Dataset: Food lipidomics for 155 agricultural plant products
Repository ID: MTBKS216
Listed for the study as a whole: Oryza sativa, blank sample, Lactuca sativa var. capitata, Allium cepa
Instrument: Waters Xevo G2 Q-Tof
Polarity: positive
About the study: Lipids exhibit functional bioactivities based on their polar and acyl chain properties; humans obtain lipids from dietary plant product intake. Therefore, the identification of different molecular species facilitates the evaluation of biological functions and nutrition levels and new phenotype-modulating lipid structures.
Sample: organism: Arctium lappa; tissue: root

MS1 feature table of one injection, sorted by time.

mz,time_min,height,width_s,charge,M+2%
735.661,8.98,6.6e2,3,-,-
392.289,8.98,5.8e2,6,-,-
715.503,8.98,5.7e2,8,-,-
171.152,8.98,4.8e2,7,-,-
1386.213,8.98,3.1e2,5,-,-
1367.225,8.99,6.9e2,5,-,-
697.579,8.99,5.6e2,5,1,-
838.803,8.99,3.5e2,5,-,-
673.472,8.99,3.0e2,7,-,-
1369.248,9.01,7.3e2,4,-,-
713.499,9.01,4.4e2,6,-,-
720.671,9.02,7.0e2,9,-,-
781.515,9.02,5.9e2,3,-,-
190.964,9.02,5.3e2,4,-,-
698.603,9.02,3.5e2,6,-,-
1008.895,9.02,3.4e2,5,-,-
680.643,9.02,3.1e2,5,-,-
1384.257,9.02,2.8e2,5,-,-
1007.858,9.02,2.8e2,5,-,-
762.662,9.03,3.8e2,5,-,-
711.602,9.03,3.0e2,6,-,-
721.686,9.03,2.7e2,7,-,-
871.547,9.04,5.6e2,2,-,-
902.825,9.04,4.4e2,2,-,-
114.092,9.04,4.1e2,5,-,-
758.567,9.04,2.8e2,6,-,-
691.516,9.05,5.5e2,12,-,-
183.150,9.06,4.4e2,2,-,-
720.649,9.06,3.1e2,3,-,-
695.442,9.06,2.7e2,7,-,-
188.959,9.06,7.9e2,6,-,-
697.471,9.06,6.2e2,3,-,-
713.550,9.06,4.8e2,2,-,-
716.513,9.06,4.5e2,5,-,-
735.704,9.06,3.7e2,2,-,-
969.847,9.06,3.1e2,4,-,-
392.291,9.07,4.5e2,3,-,-
1368.229,9.07,3.5e2,2,-,-
782.603,9.07,2.9e2,2,-,-
1007.876,9.07,5.5e2,2,1,-
783.502,9.07,4.3e2,2,-,-
721.673,9.07,4.2e2,3,-,-
129.104,9.07,3.6e2,2,-,-
688.489,9.08,6.0e2,8,-,-
207.160,9.08,2.9e2,8,-,-
151.122,9.08,2.7e2,2,-,-
427.376,9.08,2.7e2,3,-,-
209.083,9.09,4.2e2,3,-,-
149.025,9.09,7.7e2,3,-,-
190.958,9.09,7.2e2,4,-,-
392.282,9.09,5.9e2,2,-,-
928.853,9.09,2.9e2,2,-,-
996.878,9.10,2.8e2,3,-,-
167.033,9.10,4.1e2,6,-,-
125.107,9.11,5.8e2,5,-,-
954.813,9.11,3.2e2,2,-,-
188.956,9.11,5.5e2,4,-,-
871.562,9.11,4.6e2,1,-,-
694.654,9.11,3.3e2,2,-,-
691.495,9.11,3.3e2,1,-,-
338.344,9.12,3.6e2,3,-,-
398.390,9.12,4.1e2,2,-,-
954.849,9.13,7.1e2,4,-,-
169.135,9.13,7.3e2,2,-,-
717.434,9.13,6.3e2,2,-,-
692.525,9.13,4.5e2,2,-,-
680.638,9.14,6.6e2,1,-,-
1352.351,9.14,3.8e2,2,1,71
929.844,9.14,4.8e2,2,1,-
712.491,9.15,8.9e2,7,-,-
170.125,9.15,6.3e2,3,-,-
129.104,9.15,3.9e2,3,-,-
893.539,9.15,3.5e2,1,-,-
170.130,9.15,9.3e2,6,1,-
852.799,9.15,6.6e2,2,-,-
1352.387,9.15,4.3e2,4,1,-
410.381,9.15,3.8e2,4,-,-
575.503,9.15,3.4e2,3,-,-
169.136,9.16,7.2e2,7,-,-
1351.364,9.16,6.9e2,2,-,-
241.202,9.16,4.4e2,2,-,-
130.052,9.16,3.9e2,1,-,-
183.149,9.16,3.3e2,3,-,-
722.692,9.16,3.2e2,1,-,-
782.572,9.16,5.2e2,2,-,-
1350.373,9.17,3.3e2,4,-,-
697.482,9.17,3.0e2,1,-,-
169.132,9.18,7.0e2,5,-,-
719.461,9.18,3.8e2,1,-,-
392.286,9.18,6.8e2,2,-,-
872.566,9.18,4.9e2,2,-,-
385.379,9.18,4.2e2,1,-,-
142.120,9.18,3.8e2,2,-,-
1344.247,9.18,3.7e2,2,-,-
713.499,9.18,3.3e2,4,-,-
692.617,9.19,4.9e2,2,-,-
721.671,9.19,4.4e2,3,-,-
769.498,9.19,4.4e2,3,-,-
129.104,9.19,3.7e2,5,-,-
397.387,9.20,4.3e2,2,-,-
708.662,9.20,4.2e2,1,-,-
1343.230,9.20,4.7e2,2,-,-
852.798,9.20,4.6e2,2,-,-
279.153,9.20,3.6e2,2,-,-
1352.360,9.20,2.8e2,2,-,-
694.633,9.21,8.2e2,3,-,-
673.470,9.21,3.1e2,2,-,-
128.105,9.21,3.0e2,2,-,-
697.463,9.21,2.9e2,3,-,-
691.498,9.22,5.4e2,4,-,-
674.481,9.22,4.5e2,2,-,-
722.641,9.22,3.6e2,2,-,-
722.682,9.22,5.8e2,3,-,-
139.125,9.22,3.0e2,2,-,-
111.092,9.22,3.0e2,3,-,-
692.525,9.22,2.9e2,2,-,-
384.377,9.22,7.6e2,3,-,-
781.542,9.22,3.2e2,2,-,-
155.119,9.22,2.7e2,3,-,-
871.592,9.23,7.1e2,1,-,-
871.556,9.23,3.7e2,4,-,-
682.643,9.23,3.7e2,2,-,-
713.489,9.23,4.2e2,3,-,-
758.578,9.23,2.9e2,2,-,-
190.959,9.24,7.9e2,13,-,-
397.381,9.24,5.2e2,2,-,-
171.154,9.24,4.3e2,2,-,-
241.198,9.24,3.4e2,2,-,-
721.655,9.24,7.9e2,4,-,-
715.512,9.24,5.6e2,2,-,-
697.476,9.24,3.5e2,1,-,-
392.292,9.24,3.4e2,2,-,-
871.571,9.25,5.0e2,2,-,-
167.036,9.25,3.5e2,5,-,-
689.487,9.25,3.3e2,2,-,-
734.673,9.25,2.9e2,1,-,-
396.367,9.25,2.8e2,3,-,-
1344.224,9.25,3.8e2,2,-,-
852.833,9.25,2.7e2,2,-,-
736.667,9.25,3.5e2,1,-,-
409.376,9.26,4.4e2,2,-,-
1022.904,9.26,6.3e2,1,-,-
392.287,9.26,5.2e2,3,-,-
450.357,9.26,3.6e2,3,-,-
878.818,9.26,3.4e2,6,-,-
575.506,9.27,4.0e2,3,-,-
780.544,9.27,3.7e2,1,-,-
871.592,9.27,3.5e2,4,-,-
715.523,9.27,4.1e2,2,1,-
712.500,9.27,3.9e2,5,-,-
1021.895,9.28,4.0e2,3,-,-
688.489,9.28,8.8e2,4,-,-
720.672,9.28,4.6e2,4,-,-
734.670,9.28,5.7e2,3,-,-
129.101,9.28,5.2e2,3,-,-
954.858,9.28,3.7e2,2,1,-
410.382,9.28,2.9e2,2,-,-
149.028,9.29,6.9e2,2,-,-
712.486,9.29,6.0e2,4,-,-
721.664,9.29,3.6e2,3,-,-
183.148,9.29,3.6e2,5,-,-
409.385,9.30,6.0e2,5,-,-
695.471,9.30,5.9e2,3,-,-
1021.872,9.31,3.8e2,3,-,-
149.024,9.32,7.2e2,4,-,-
713.477,9.33,4.6e2,2,-,-
695.461,9.33,3.8e2,2,-,-
392.295,9.35,8.4e2,3,-,-
722.677,9.35,8.2e2,4,-,-
427.371,9.35,3.2e2,6,-,-
199.166,9.36,6.0e2,4,-,-
970.852,9.36,4.8e2,3,-,-
712.495,9.37,6.7e2,3,-,-
1377.228,9.37,5.1e2,4,-,-
188.955,9.39,4.4e2,5,-,-
782.579,9.39,4.3e2,7,-,-
697.477,9.39,3.6e2,7,-,-
716.507,9.39,3.4e2,7,-,-
783.535,9.40,4.5e2,7,-,-
736.655,9.41,6.1e2,6,-,-
699.607,9.41,5.3e2,8,1,-
1348.269,9.41,4.2e2,7,-,-
1330.239,9.43,4.0e2,4,-,-
279.153,9.44,6.4e2,6,-,-
683.654,9.44,4.7e2,4,-,-
1365.233,9.44,3.7e2,8,-,-
338.338,9.44,3.0e2,3,-,-
722.651,9.44,3.0e2,5,-,-
682.649,9.45,6.3e2,6,-,-
171.147,9.45,3.1e2,3,-,-
207.157,9.45,2.7e2,6,-,-
723.679,9.46,5.1e2,6,-,-
716.526,9.46,4.8e2,6,-,-
715.581,9.46,3.8e2,7,-,-
673.477,9.46,2.8e2,2,-,-
697.669,9.46,2.8e2,5,-,-
708.666,9.46,6.6e2,5,-,-
279.164,9.46,3.7e2,7,-,-
713.486,9.46,3.1e2,6,-,-
712.505,9.46,5.9e2,4,-,-
